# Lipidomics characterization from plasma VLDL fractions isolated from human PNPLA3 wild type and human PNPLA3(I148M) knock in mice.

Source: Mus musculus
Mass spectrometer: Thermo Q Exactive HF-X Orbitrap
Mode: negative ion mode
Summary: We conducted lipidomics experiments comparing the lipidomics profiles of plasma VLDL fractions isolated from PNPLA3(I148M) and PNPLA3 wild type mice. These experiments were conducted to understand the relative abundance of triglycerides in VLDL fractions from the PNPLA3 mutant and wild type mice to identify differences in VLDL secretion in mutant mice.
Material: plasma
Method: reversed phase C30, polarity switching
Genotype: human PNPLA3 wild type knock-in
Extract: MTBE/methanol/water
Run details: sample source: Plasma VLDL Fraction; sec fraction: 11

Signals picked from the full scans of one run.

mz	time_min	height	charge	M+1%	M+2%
229.9374	20.97	5.4e4	-	-	-
500.7859	20.98	1.1e5	-	-	-
626.5804	20.98	6.0e4	-	-	-
264.0952	20.98	6.0e4	-	-	-
572.8879	21.00	1.1e5	-	-	-
679.6620	21.00	8.4e4	-	-	-
838.9489	21.01	1.0e5	-	-	-
604.8515	21.01	1.0e5	-	-	-
372.1268	21.01	8.2e4	-	-	-
213.0991	21.01	7.9e4	-	-	-
622.8622	21.03	1.1e5	-	-	-
763.6064	21.03	7.9e4	-	-	-
641.5993	21.03	7.6e4	-	-	-
623.5993	21.04	1.6e5	1	50	-
227.1150	21.04	9.0e4	-	-	-
618.8675	21.04	8.1e4	-	-	-
231.0484	21.06	1.0e5	-	-	-
212.9107	21.06	6.4e4	-	-	-
756.9443	21.09	6.6e4	-	-	-
245.9890	21.10	8.4e4	-	-	-
203.0204	21.10	7.2e4	-	-	-
574.8196	21.10	7.1e4	-	-	-
594.9640	21.11	8.8e4	-	-	-
399.1501	21.11	6.8e4	-	-	-
557.5042	21.13	1.3e5	-	-	-
239.1293	21.13	1.0e5	-	-	-
508.8943	21.13	1.0e5	-	-	-
246.1212	21.13	8.4e4	-	-	-
588.8360	21.14	1.5e5	-	-	-
262.1237	21.14	1.1e5	-	-	-
315.1036	21.14	9.6e4	-	-	-
663.6676	21.14	8.7e4	-	-	-
294.0979	21.14	7.8e4	-	-	-
470.9135	21.14	6.7e4	-	-	-
424.9341	21.14	6.7e4	-	-	-
458.8950	21.16	1.1e5	-	-	-
292.0904	21.16	1.1e5	-	-	-
715.6138	21.16	1.1e5	-	-	-
344.0909	21.16	1.1e5	-	-	-
580.5764	21.16	1.0e5	-	-	-
